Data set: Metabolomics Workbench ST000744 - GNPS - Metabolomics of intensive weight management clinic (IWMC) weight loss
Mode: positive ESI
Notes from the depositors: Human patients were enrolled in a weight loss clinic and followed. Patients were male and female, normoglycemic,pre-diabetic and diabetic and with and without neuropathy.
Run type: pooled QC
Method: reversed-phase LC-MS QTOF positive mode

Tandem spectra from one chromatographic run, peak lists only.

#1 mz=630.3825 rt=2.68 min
100.1119:10 119.0838:7 133.0666:5 146.9906:1 263.1245:1 397.1956:10 411.1901:1 531.2576:19 531.2817:32 570.4238:2 598.4455:2 630.3785:100

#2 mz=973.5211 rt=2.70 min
525.1813:4 581.2408:22 582.2525:22 583.2535:4 637.3052:100 638.3058:87 638.3689:2 639.3074:26 639.3331:10 643.2985:2 654.3261:28 654.3596:3 655.3253:18 655.3494:26 656.3279:14 659.3085:5 695.3459:5 695.3868:2

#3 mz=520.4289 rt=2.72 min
184.0741:10 233.2336:8 239.1610:32 240.1664:20 251.2053:15 279.2340:12 321.0223:4 377.0922:19 389.3356:6 391.2809:9 433.1539:5 449.3734:7 467.3913:20 485.3818:7 485.4065:24 503.2353:15 503.3106:20 503.4121:100

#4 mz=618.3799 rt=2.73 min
88.0772:1 88.1127:23 119.0842:2 133.0636:1 263.1339:1 337.2351:1 338.2414:1 339.2535:2 340.2552:2 397.2076:1 531.2755:12 618.3750:100

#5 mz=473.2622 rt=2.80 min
59.0619:14 88.1201:4 173.0933:3 195.0549:1 301.1278:1 301.1454:4 306.2088:1 473.2650:100

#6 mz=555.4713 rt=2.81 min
59.0624:13 372.1091:3 420.1879:7 421.1930:4 538.3293:2 539.2680:9 539.3516:2 553.2563:4 555.4771:100

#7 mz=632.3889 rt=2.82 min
101.1032:6 101.1160:2 102.1270:43 531.2840:8 533.2899:8 632.3973:100

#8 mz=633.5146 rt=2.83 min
59.0627:12 101.1103:1 102.1286:2 103.0882:3 353.2001:4 355.2101:1 433.1714:2 513.3193:2 571.1990:1 631.5063:1 633.5189:100

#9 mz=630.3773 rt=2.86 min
83.0881:1 100.1130:10 119.0866:4 133.0654:3 263.1288:2 299.2523:2 307.1226:2 397.1979:7 411.1765:2 496.2048:1 510.2827:6 517.0215:1 531.2717:39 570.1255:1 570.2495:2 570.2930:1 612.3892:5 630.3823:100

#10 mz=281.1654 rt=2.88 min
94.0379:3 97.1036:1 121.0265:1 122.0304:3 123.0360:3 123.1175:2 133.0997:1 149.0223:67 150.0263:83 151.0281:100 160.9822:3 161.1309:1 205.0868:7 206.0895:5 207.0899:19 245.2309:4 263.2349:6 281.1669:22

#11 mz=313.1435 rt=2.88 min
57.0806:3 65.0393:3 91.0549:89 123.1186:4 149.0238:100 205.0874:24 212.1320:1 239.0651:13 281.2505:5 281.2718:5 295.3056:6 296.1964:3 313.1433:89

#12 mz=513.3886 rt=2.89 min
59.0602:2 133.0883:13 177.1081:2 240.2226:7 313.3043:4 328.2009:1 328.2213:1 379.1651:2 384.2342:9 393.2552:2 496.3942:2 504.8754:38 505.3636:4 513.3895:100

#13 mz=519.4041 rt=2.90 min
159.0673:2 239.1624:20 295.2437:1 326.9555:2 382.2937:2 382.3157:2 432.3330:2 459.3984:3 483.3770:2 519.4016:100

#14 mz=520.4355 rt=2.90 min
133.0870:5 184.0745:13 205.1672:4 223.1683:19 240.1610:6 251.2007:11 279.2278:18 304.2396:4 357.2970:4 361.3074:4 373.2737:4 375.3395:3 467.3916:21 485.2997:5 485.4033:21 502.3269:10 503.3182:4 503.4068:100

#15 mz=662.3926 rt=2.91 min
88.1113:16 601.1841:4 602.2228:4 662.3967:100

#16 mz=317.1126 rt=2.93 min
95.0863:3 97.0995:2 98.9787:2 109.1059:2 121.1023:3 133.0980:3 133.1048:2 147.1098:2 221.2284:1 245.2280:7 253.2522:3 256.9635:18 263.2367:8 281.2449:34 282.2513:14 299.2643:3 300.2500:6 317.1151:100

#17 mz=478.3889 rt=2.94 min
88.0717:3 88.1121:61 165.0975:10 167.9909:2 418.2257:6 443.3338:10 461.2566:3 461.3558:7 478.3919:100

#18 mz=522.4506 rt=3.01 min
104.1041:5 109.1063:4 132.1397:5 135.1125:4 184.0735:22 279.2250:5 293.2474:5 357.2942:10 405.3592:5 445.3621:4 451.3827:12 468.4124:4 469.4049:42 487.4177:32 504.3460:14 504.4095:4 505.4227:100 522.4467:75

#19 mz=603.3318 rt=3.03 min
59.0623:3 228.9995:3 322.2733:1 323.2800:12 435.1673:10 543.3565:1 543.3861:2 545.2700:2 565.2423:1 585.4792:1 585.5093:1 585.5268:1 603.3329:100

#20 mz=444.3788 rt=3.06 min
59.0625:30 71.0851:3 181.1609:5 185.1108:5 309.2053:16 310.2100:2 325.2373:9 363.2977:5 363.3601:20 381.3723:38 381.3908:5 384.2496:10 384.2773:5 395.3133:2 395.3414:7 408.3910:5 427.3681:3 444.3773:100

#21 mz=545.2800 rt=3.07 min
59.0631:2 144.9414:2 165.0313:7 183.0412:11 183.0560:2 228.2805:3 229.0018:26 295.2313:6 321.2419:2 361.1031:2 379.1067:11 408.3831:2 425.1892:3 435.1692:100 527.3959:3 527.4743:5 527.4960:4 545.2822:57

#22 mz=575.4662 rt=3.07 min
59.0624:3 149.0222:13 150.0254:6 161.1343:5 205.0727:2 205.0910:5 206.0835:4 239.1876:2 279.1566:14 280.1603:8 297.1807:5 515.3327:3 521.4258:4 539.4459:9 557.3179:2 557.4503:23 557.4980:2 575.4628:100

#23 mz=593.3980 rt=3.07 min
59.0615:5 221.1452:6 251.0480:3 279.2288:6 280.2368:4 363.1718:6 389.3361:6 419.2276:9 461.3558:4 522.4548:13 533.2433:3 540.4561:9 557.3596:5 558.4611:25 575.4549:5 576.3096:4 576.4716:67 593.3897:100

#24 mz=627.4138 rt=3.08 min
59.0627:15 167.0736:3 219.1758:100 301.1379:17 301.1563:6 349.2533:8 433.3660:18 434.3628:14 434.3843:10 434.4202:2 436.3978:5 567.1975:3 610.3927:22 610.4293:8 610.4555:13

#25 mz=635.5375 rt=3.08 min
59.0622:7 353.2065:1 355.2191:16 553.2603:1 635.5337:100

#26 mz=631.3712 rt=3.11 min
59.0605:3 59.0714:1 161.1380:1 219.1674:1 571.3603:5 631.3761:100

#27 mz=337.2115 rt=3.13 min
59.0619:100 123.1144:2 201.0495:3 279.0901:17 337.2113:69

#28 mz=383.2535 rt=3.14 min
301.1395:15 323.2259:100 324.2330:4 325.2213:1 341.2392:5 383.2537:66

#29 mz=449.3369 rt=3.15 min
59.0625:22 83.0481:1 104.9932:3 117.0110:1 243.0227:1 307.2511:4 315.2187:1 315.2352:3 367.2809:41 389.2569:14 389.3004:1 391.3614:1 393.0721:1 405.2686:1 417.1648:1 431.3476:3 432.3345:1 449.3396:100

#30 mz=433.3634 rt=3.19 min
119.0883:1 120.0911:2 135.0801:3 299.2659:2 359.1733:1 367.2843:10 373.2905:16 415.2170:2 415.2788:2 415.3423:4 415.3698:6 416.2142:8 416.2389:3 433.3644:100

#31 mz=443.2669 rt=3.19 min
309.2076:49 323.2253:100 324.2344:2 327.2242:2 328.2863:2 341.2354:5 383.2466:27 401.2532:2

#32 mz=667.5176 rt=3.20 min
309.2119:15 323.2250:12 327.2205:1 383.2471:4 607.4091:1 607.4965:13 625.5214:1 632.5321:1 649.5121:1 667.5182:100

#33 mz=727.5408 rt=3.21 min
309.2095:13 323.2270:4 383.2516:6 443.2691:20 607.5031:7 667.5193:100 727.5422:14

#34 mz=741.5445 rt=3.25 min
184.0750:41 220.1735:23 397.2951:80 413.2671:32 457.2815:19 558.4925:15 645.3489:56 659.3110:33 659.3361:20 681.3258:78 681.3679:17 681.4156:20 681.4464:47 681.5314:100 681.5640:24 682.5029:34 705.3818:17 724.4279:35

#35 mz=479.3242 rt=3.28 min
59.0627:22 88.0768:1 88.1126:32 89.1145:7 167.9909:1 283.2680:1 323.2269:2 391.2743:1 397.2276:1 419.2229:2 421.2205:3 435.3018:1 443.3393:1 443.3613:2 443.3896:2 461.3685:2 461.4039:3 479.3240:100

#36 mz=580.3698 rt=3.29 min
184.0739:2 219.1699:4 301.1400:100 302.1442:91 422.4030:3 509.4625:2 527.4614:4 527.4941:2 544.4717:3 545.4702:3 545.4901:6 545.5090:4 562.4800:12 562.5205:2 563.4705:4 563.5198:2 563.5811:1 580.3707:10

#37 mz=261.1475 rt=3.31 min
54.9892:14 82.9965:8 98.9761:100 99.9786:23 140.0008:51 141.0067:28 158.9929:8 159.0037:17 159.0298:32 160.0000:9 160.0122:6 160.0336:35 178.9603:6 201.0222:19 201.0633:20 226.1670:7 244.1245:9 244.1576:5

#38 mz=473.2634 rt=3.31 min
59.0623:15 88.1120:2 88.1245:1 301.1358:1 301.1554:1 353.2373:1 413.2267:1 413.2665:24 413.2985:1 414.2609:1 414.2735:4 415.2785:2 420.3879:2 438.3878:1 455.4033:1 456.4129:1 456.4431:1 473.2688:100

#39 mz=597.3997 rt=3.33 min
203.1436:4 219.1743:100 281.2500:4 299.2632:2 301.2129:3 317.2688:2 319.2211:7 401.3441:2 526.4581:1 544.4777:8 553.2626:2 561.4931:3 562.4933:26 579.5016:8 580.3693:5 580.4720:1 580.5002:15 597.4016:68

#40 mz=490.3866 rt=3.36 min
59.0626:2 69.0769:2 83.0856:5 100.1137:25 166.0542:2 185.0803:2 217.1032:3 313.2728:24 391.2704:5 414.3359:7 430.2495:4 430.2978:5 432.3550:21 432.3805:4 455.3364:57 455.3609:2 473.3318:4 490.3937:100

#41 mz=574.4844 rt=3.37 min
149.0222:43 205.0847:38 221.1533:4 277.2244:15 279.1579:100 279.2316:8 296.1989:4 296.2915:5 401.3269:8 423.3201:5 487.3810:5 515.2988:6 515.3207:17 530.2029:3 539.4423:8 539.4855:5 557.4501:61 574.4763:79

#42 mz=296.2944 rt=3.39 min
121.0284:3 149.0232:100 205.0853:16 279.1590:17 296.2961:17

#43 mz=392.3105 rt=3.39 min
57.0714:3 71.0871:3 113.1326:3 114.1356:2 121.0274:3 149.0229:100 150.0264:50 167.0331:13 168.0368:6 261.1500:2 262.1535:3 279.1593:5 280.1620:8

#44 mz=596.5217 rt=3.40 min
162.1331:1 279.2339:5 293.2464:2 385.3478:2 403.3478:4 407.4044:6 445.4078:3 515.4782:3 525.4627:20 543.4487:4 543.4839:20 561.4897:100 578.4781:1 579.4901:59 596.5298:10

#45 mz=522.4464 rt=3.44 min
102.1281:2 132.1143:2 132.1371:23 151.1529:2 161.1382:1 184.0750:13 215.1740:2 235.2208:1 237.1839:3 263.2384:3 279.2274:2 451.3942:9 459.4280:5 469.4027:22 487.4169:40 504.3313:5 505.4241:100 505.4626:3

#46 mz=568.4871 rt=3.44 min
119.0840:3 133.0856:6 157.0844:2 265.2087:4 279.2268:9 279.2417:4 301.1493:2 419.3507:4 469.4389:2 473.4274:3 487.4645:12 497.4359:18 515.4404:35 515.4716:4 533.4096:4 533.4569:100 551.3660:10 551.4568:86

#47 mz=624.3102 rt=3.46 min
59.0619:60 165.0912:16 193.1662:13 301.1400:94 413.2727:13 431.3875:70 431.4080:13 562.3262:30 564.2255:8 564.2440:23 589.4999:100 607.4887:31

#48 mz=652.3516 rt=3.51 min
88.1113:100 261.1065:28 262.1074:19 581.4794:8 592.3757:74 592.4191:24 594.4984:24 599.5058:24 616.1490:8 617.4600:25 634.3934:73 635.3553:25 635.3762:31

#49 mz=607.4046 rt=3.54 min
59.0610:5 165.0891:9 184.0731:1 209.0582:1 217.1048:4 262.9768:2 329.2469:1 384.3383:2 413.2700:2 429.3744:3 481.1988:2 547.2362:5 551.3082:2 575.4239:1 589.4439:3 589.4970:2 590.4724:4 607.4073:100

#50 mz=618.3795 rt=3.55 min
88.1128:19 313.2663:1 339.3368:1 340.3337:4 340.3472:4 425.3148:1 441.3259:1 455.3351:2 500.1490:3 540.9185:3 558.3868:6 559.1644:2 583.2902:2 600.4534:3 601.4653:2 601.5278:5 616.4025:2 618.3832:100

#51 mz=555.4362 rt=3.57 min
59.0628:5 73.0471:1 89.0573:1 372.1067:2 374.9414:3 404.3070:3 413.2608:5 495.0970:3 495.2321:8 495.2905:4 501.4702:4 520.4531:1 537.4705:2 538.3839:8 538.4681:13 546.8350:3 555.4415:100

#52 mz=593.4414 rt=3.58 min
89.0599:3 133.0847:3 177.1122:4 221.1390:1 265.1674:1 279.2310:2 295.2252:1 341.3385:1 385.3674:1 458.7850:2 557.4553:1 558.4632:2 576.3346:1 576.4333:1 576.4749:3 584.9319:19 585.4326:2 593.4436:100

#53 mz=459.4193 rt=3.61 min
59.0638:39 88.1085:13 301.1412:100 354.9753:16

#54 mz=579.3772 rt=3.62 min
59.0631:1 245.2237:1 279.2300:1 300.1749:2 301.1400:100 427.3434:1 543.4694:6 561.4911:18 579.3775:9

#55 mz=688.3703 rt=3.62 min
105.0682:6 149.0178:6 150.0258:4 269.1180:5 271.1373:4 279.1483:5 285.1698:12 391.2771:12 392.2863:9 393.2829:9 431.2262:27 503.3091:4 549.2615:17 551.2753:28 551.3041:8 671.3335:30 671.3573:25 688.3642:100

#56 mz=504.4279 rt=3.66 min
133.0635:3 149.0220:7 165.0901:3 174.1344:3 187.1476:6 231.1235:3 313.2676:3 327.2880:6 337.2193:8 391.2847:22 428.3656:100 444.2665:3 446.3714:73 469.3555:18 469.3904:3 487.2752:10 487.3826:5 504.4215:81

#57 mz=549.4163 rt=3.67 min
89.0610:4 133.0857:6 177.1130:4 204.9838:2 221.1399:2 317.1067:4 355.7863:2 489.2517:13 503.3117:2 507.2583:3 514.4347:3 531.4501:2 532.2734:4 532.3889:2 532.4503:6 540.9034:31 541.4048:2 549.4171:100

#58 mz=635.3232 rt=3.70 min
59.0614:1 163.1102:2 189.0234:1 215.1458:1 219.1745:4 223.0487:1 241.1949:1 271.2026:1 279.1109:1 305.0360:1 335.1745:1 361.0953:3 411.0721:1 467.1377:5 523.1984:15 579.2606:18 633.2906:1 635.3217:100

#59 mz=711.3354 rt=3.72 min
59.0629:8 164.9496:1 266.9828:4 301.1370:1 321.2258:1 413.2570:1 413.2833:1 414.2661:3 433.3760:6 583.0977:1 609.1086:1 616.1522:1 648.4410:1 651.2935:1 651.3502:7 667.1922:1 675.3966:1 711.3399:100

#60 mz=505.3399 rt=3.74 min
59.0647:12 89.0583:16 133.0853:22 177.1101:13 199.1227:7 221.1322:14 309.1895:3 338.2177:4 341.3462:6 353.2135:11 362.2240:9 370.7285:6 447.4043:4 459.2926:4 488.2831:6 488.3574:13 496.8767:100 505.3378:46

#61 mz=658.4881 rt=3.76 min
59.0594:1 133.0630:4 177.0913:15 229.1146:1 279.1465:4 318.1860:1 538.3160:2 593.3784:2 598.4327:16 617.1668:1 617.4702:2 623.1508:2 623.4575:1 641.3601:4 641.4103:1 641.4371:1 641.4746:1 658.4898:100

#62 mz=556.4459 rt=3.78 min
123.0867:1 251.0935:4 269.1077:1 371.2000:3 371.2122:4 371.2346:7 405.3103:1 413.2697:2 496.1977:3 503.4457:1 521.3750:5 521.4316:5 539.3854:8 539.4158:13 556.4377:100

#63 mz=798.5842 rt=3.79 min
113.1318:2 149.0228:13 167.0345:4 184.0755:2 261.1507:4 279.1589:9 390.0318:1 391.2851:100 408.3141:4 780.5099:1 780.5489:6 798.5802:25

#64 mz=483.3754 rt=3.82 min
89.0599:3 89.0665:3 133.0903:8 155.0996:4 177.1110:8 199.1215:5 340.2066:6 340.2220:6 341.3279:2 348.7183:2 385.3574:4 448.4078:1 466.3470:7 466.3680:2 466.3857:4 474.8683:64 475.3640:5 483.3758:100

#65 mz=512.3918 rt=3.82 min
177.0932:15 323.3290:32 327.1990:32 333.3165:24 335.3399:20 363.3330:15 379.3602:78 407.3444:24 421.3687:75 449.3660:18 449.3842:20 459.3424:13 459.4029:13 467.3748:40 477.3503:14 477.4080:20 495.3447:17 495.3768:100

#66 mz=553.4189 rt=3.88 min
59.0639:26 109.1027:6 119.0822:6 163.1175:7 275.1252:9 387.8260:10 452.3304:7 477.2331:34 489.4638:28 493.2501:12 495.2477:66 499.4512:14 517.4622:100 518.4630:48 535.4614:15 535.4824:12 536.4479:16 536.4969:16

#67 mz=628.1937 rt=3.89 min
73.0473:3 149.0458:1 207.0311:7 223.0643:25 241.0728:4 266.9984:19 281.0511:21 297.0828:8 341.0174:18 355.0710:87 371.1017:100 389.1127:3 429.0894:17 445.1186:33 593.1623:11 611.1705:6 611.3203:3 628.1973:97

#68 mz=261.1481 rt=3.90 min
98.9762:100 139.9997:17 141.0019:14 158.9928:35 159.0318:5 160.0381:51 201.0677:51

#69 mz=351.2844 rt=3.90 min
59.0606:2 71.0876:1 109.1029:4 165.1610:2 351.2863:100

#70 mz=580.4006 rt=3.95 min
119.0864:14 184.0714:11 301.1411:100 302.1451:90 413.2592:2 413.2821:3 526.4645:4 544.4764:2 544.4991:4 545.4689:4 545.4920:2 562.4011:7 562.4855:23 562.5084:4 563.3734:52 563.4998:8 563.5277:2 563.5740:2

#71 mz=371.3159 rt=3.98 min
59.0624:64 71.0838:15 101.0617:37 111.0447:36 129.0559:100 147.0589:19 166.9523:4 241.1721:10 259.1873:19 268.9734:43 268.9908:6 293.2788:12 311.2867:55 312.3194:6 354.3421:78 355.2216:33

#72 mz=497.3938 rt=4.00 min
59.0622:16 104.1034:1 128.9511:1 184.0726:7 185.0791:2 261.0369:1 303.1474:1 377.1038:2 377.1332:4 415.2774:11 429.2350:1 434.3926:2 453.2372:2 462.4058:2 479.3513:3 480.3886:1 497.3995:100

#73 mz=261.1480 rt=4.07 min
54.9908:12 57.0689:13 98.9755:95 99.9735:37 140.0006:44 140.9605:15 140.9739:5 141.0052:52 149.0154:15 158.9926:16 159.0001:5 159.0313:42 160.0383:100 201.0274:12 244.1235:19

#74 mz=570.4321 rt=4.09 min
133.0862:6 177.0893:71 255.2326:17 281.2470:9 371.1975:15 489.4743:70 507.4648:12 517.4602:36 517.4774:30 535.4677:67 535.5214:6 553.4453:12 553.4727:100
